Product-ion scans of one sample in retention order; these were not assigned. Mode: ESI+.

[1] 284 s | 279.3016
peak_list <- data.frame(mz = c(149.108, 173.148, 191.242, 201.092, 205.140, 219.146, 233.165, 237.086, 242.211, 261.204),
  RelativeIntensity = c(999, 43, 50, 117, 573, 754, 43, 46, 72, 65))

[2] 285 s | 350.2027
peak_list <- data.frame(mz = c(109.124, 127.140, 145.124, 151.159, 153.174, 163.058, 165.086, 168.148, 170.149, 197.172, 198.117, 205.210, 206.210, 215.144, 216.023, 217.179, 225.148, 233.185, 243.112, 244.173, 261.147, 261.283, 267.336, 269.179, 279.163, 280.212, 281.179, 297.300, 313.188, 331.206, 333.265),
  RelativeIntensity = c(64, 111, 256, 158, 999, 261, 65, 60, 55, 342, 208, 48, 74, 162, 125, 82, 66, 195, 181, 128, 444, 80, 77, 70, 79, 53, 458, 376, 50, 243, 924))

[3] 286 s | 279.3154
peak_list <- data.frame(mz = c(149.120, 151.105, 201.180, 205.121, 219.163, 237.148, 256.305, 261.187),
  RelativeIntensity = c(999, 75, 151, 509, 849, 49, 80, 87))

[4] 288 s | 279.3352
peak_list <- data.frame(mz = c(149.133, 159.148, 191.178, 201.074, 205.174, 219.139, 233.180, 252.024, 262.242, 263.058),
  RelativeIntensity = c(999, 62, 149, 116, 631, 905, 73, 59, 58, 60))

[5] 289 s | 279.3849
peak_list <- data.frame(mz = c(149.145, 167.086, 187.242, 191.145, 201.093, 205.141, 219.079, 219.268, 261.200),
  RelativeIntensity = c(999, 53, 53, 65, 109, 588, 524, 137, 145))

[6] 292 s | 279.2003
peak_list <- data.frame(mz = c(149.123, 167.175, 191.124, 201.126, 205.102, 218.173, 219.145, 261.142),
  RelativeIntensity = c(999, 46, 69, 77, 419, 62, 768, 52))

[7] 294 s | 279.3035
peak_list <- data.frame(mz = c(149.092, 191.131, 201.102, 205.132, 219.132, 225.149, 233.202, 243.210),
  RelativeIntensity = c(999, 42, 172, 368, 889, 42, 112, 78))

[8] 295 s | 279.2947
peak_list <- data.frame(mz = c(149.124, 173.141, 201.190, 205.097, 219.134),
  RelativeIntensity = c(999, 59, 79, 557, 687))

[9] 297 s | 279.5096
peak_list <- data.frame(mz = c(149.119, 161.179, 191.177, 201.115, 205.148, 219.133, 233.180, 261.209),
  RelativeIntensity = c(999, 52, 47, 99, 467, 991, 63, 68))

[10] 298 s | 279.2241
peak_list <- data.frame(mz = c(149.116, 205.150, 219.143, 235.086, 256.211),
  RelativeIntensity = c(999, 315, 497, 42, 55))

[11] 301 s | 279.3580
peak_list <- data.frame(mz = c(149.121, 150.930, 201.082, 205.143, 219.106, 223.008, 261.158),
  RelativeIntensity = c(999, 56, 347, 398, 957, 69, 86))

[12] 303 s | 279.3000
peak_list <- data.frame(mz = c(149.099, 189.179, 201.175, 204.942, 205.179, 219.130),
  RelativeIntensity = c(999, 55, 92, 219, 246, 459))

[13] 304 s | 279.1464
peak_list <- data.frame(mz = c(149.133, 201.029, 205.133, 219.120, 261.216),
  RelativeIntensity = c(999, 100, 437, 939, 107))

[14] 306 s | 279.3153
peak_list <- data.frame(mz = c(149.120, 201.134, 205.106, 219.104, 233.086),
  RelativeIntensity = c(999, 125, 438, 754, 41))

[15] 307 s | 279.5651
peak_list <- data.frame(mz = c(149.108, 201.122, 205.027, 205.228, 219.107, 261.209),
  RelativeIntensity = c(899, 146, 352, 216, 999, 88))

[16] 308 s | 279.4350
peak_list <- data.frame(mz = c(149.135, 191.055, 201.119, 205.093, 219.154, 233.199, 261.266),
  RelativeIntensity = c(999, 73, 209, 741, 966, 67, 51))

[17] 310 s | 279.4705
peak_list <- data.frame(mz = c(149.128, 201.210, 205.163, 219.121, 261.091),
  RelativeIntensity = c(999, 75, 551, 965, 54))

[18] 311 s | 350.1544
peak_list <- data.frame(mz = c(147.180, 149.117, 152.117, 154.147, 163.053, 163.200, 164.209, 212.055, 215.231, 216.215, 217.179, 224.148, 225.148, 228.992, 231.274, 233.148, 243.130, 261.229, 262.148, 263.961, 269.242, 271.211, 277.117, 279.222, 287.055, 289.230, 290.085, 297.222, 299.136, 302.087, 303.211, 315.249, 319.147, 331.107, 332.241, 333.247),
  RelativeIntensity = c(245, 212, 130, 109, 188, 65, 64, 212, 301, 229, 217, 249, 230, 102, 151, 282, 824, 841, 176, 177, 117, 278, 93, 548, 370, 256, 112, 260, 293, 135, 381, 999, 70, 249, 266, 970))

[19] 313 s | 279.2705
peak_list <- data.frame(mz = c(149.116, 167.119, 201.061, 205.143, 219.155, 233.176, 243.203),
  RelativeIntensity = c(999, 41, 87, 435, 527, 52, 42))

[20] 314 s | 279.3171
peak_list <- data.frame(mz = c(137.133, 149.120, 191.148, 201.127, 204.127, 205.123, 219.163, 261.165),
  RelativeIntensity = c(45, 999, 89, 44, 52, 553, 678, 117))

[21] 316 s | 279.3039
peak_list <- data.frame(mz = c(149.109, 157.165, 163.208, 201.140, 205.138, 219.110, 233.113, 261.195),
  RelativeIntensity = c(991, 59, 72, 159, 360, 999, 62, 120))

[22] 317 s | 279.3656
peak_list <- data.frame(mz = c(149.112, 187.205, 201.029, 205.150, 219.104, 227.243, 261.194),
  RelativeIntensity = c(999, 42, 117, 396, 631, 62, 70))

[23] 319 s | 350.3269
peak_list <- data.frame(mz = c(109.144, 145.173, 153.178, 163.149, 167.148, 170.100, 181.148, 185.124, 189.210, 203.153, 211.055, 215.122, 220.793, 221.195, 227.211, 233.117, 239.089, 239.289, 241.210, 245.242, 261.215, 279.221, 280.086, 295.117, 297.262, 315.210, 331.411, 332.354, 333.078, 333.330),
  RelativeIntensity = c(57, 150, 775, 396, 107, 73, 59, 119, 54, 252, 80, 248, 60, 245, 66, 123, 132, 40, 42, 48, 197, 299, 54, 50, 244, 999, 178, 108, 133, 125))

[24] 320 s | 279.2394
peak_list <- data.frame(mz = c(149.132, 205.109, 219.169, 225.180, 261.238),
  RelativeIntensity = c(999, 880, 394, 59, 122))

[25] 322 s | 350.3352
peak_list <- data.frame(mz = c(127.116, 145.162, 149.055, 153.132, 159.086, 163.151, 170.180, 175.179, 176.085, 178.967, 185.054, 201.242, 203.212, 216.152, 219.179, 221.128, 225.125, 237.273, 239.062, 244.307, 245.257, 261.320, 262.211, 275.117, 279.338, 297.313, 314.837, 315.230, 332.328, 333.198),
  RelativeIntensity = c(47, 329, 45, 999, 75, 290, 88, 49, 47, 83, 43, 52, 86, 59, 108, 189, 104, 44, 92, 61, 166, 320, 64, 47, 227, 240, 84, 902, 163, 513))

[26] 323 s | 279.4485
peak_list <- data.frame(mz = c(149.139, 199.179, 201.110, 203.085, 204.179, 205.087, 219.146, 261.138),
  RelativeIntensity = c(999, 47, 166, 52, 51, 450, 838, 170))

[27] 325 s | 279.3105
peak_list <- data.frame(mz = c(149.090, 171.023, 201.173, 205.165, 219.151, 223.102, 249.742, 261.250),
  RelativeIntensity = c(999, 54, 69, 318, 702, 62, 90, 46))

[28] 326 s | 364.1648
peak_list <- data.frame(mz = c(139.180, 149.188, 167.187, 185.208, 201.185, 261.132, 293.183, 311.203, 328.651, 329.194, 347.225),
  RelativeIntensity = c(117, 155, 999, 56, 44, 60, 69, 131, 56, 434, 135))

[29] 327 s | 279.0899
peak_list <- data.frame(mz = c(149.103, 201.177, 203.117, 205.102, 219.119, 223.133, 261.188),
  RelativeIntensity = c(999, 151, 43, 295, 274, 48, 47))

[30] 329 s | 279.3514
peak_list <- data.frame(mz = c(149.115, 201.085, 205.110, 219.131, 223.140, 261.189),
  RelativeIntensity = c(999, 60, 641, 463, 60, 67))

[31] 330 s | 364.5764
peak_list <- data.frame(mz = c(167.173, 185.154, 311.145, 329.191, 347.180),
  RelativeIntensity = c(999, 117, 199, 643, 77))

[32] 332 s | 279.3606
peak_list <- data.frame(mz = c(149.144, 187.179, 201.186, 205.148, 219.143, 223.154),
  RelativeIntensity = c(999, 42, 85, 577, 633, 65))

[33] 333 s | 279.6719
peak_list <- data.frame(mz = c(149.097, 201.104, 205.075, 219.139),
  RelativeIntensity = c(824, 51, 293, 999))

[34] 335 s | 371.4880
peak_list <- data.frame(mz = c(147.133, 241.244, 259.202, 265.242, 279.179, 284.961, 299.305, 344.149, 353.300, 355.119),
  RelativeIntensity = c(999, 524, 850, 72, 47, 92, 68, 49, 174, 124))

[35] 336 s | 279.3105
peak_list <- data.frame(mz = c(149.104, 201.171, 205.109, 219.118, 268.024),
  RelativeIntensity = c(999, 172, 643, 857, 60))

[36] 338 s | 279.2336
peak_list <- data.frame(mz = c(149.126, 201.114, 205.140, 219.176, 223.066),
  RelativeIntensity = c(999, 106, 306, 389, 85))

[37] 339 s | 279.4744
peak_list <- data.frame(mz = c(149.110, 187.210, 201.118, 205.163, 219.156, 261.150),
  RelativeIntensity = c(999, 40, 192, 330, 545, 53))

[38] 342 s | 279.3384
peak_list <- data.frame(mz = c(149.127, 191.055, 201.127, 205.122, 219.137, 261.138),
  RelativeIntensity = c(949, 74, 67, 613, 999, 46))

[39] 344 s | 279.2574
peak_list <- data.frame(mz = c(149.093, 201.148, 205.171, 219.169, 260.269),
  RelativeIntensity = c(999, 118, 398, 502, 47))

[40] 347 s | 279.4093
peak_list <- data.frame(mz = c(149.101, 165.992, 201.085, 205.116, 219.136, 243.207),
  RelativeIntensity = c(925, 42, 147, 354, 999, 40))

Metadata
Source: Chlosyne lacinia
Material: feces
Method: positive mode, ion trap
Extract: methanol:water 7:3
Dataset: C.lacinia e T. diversifolia
MassIVE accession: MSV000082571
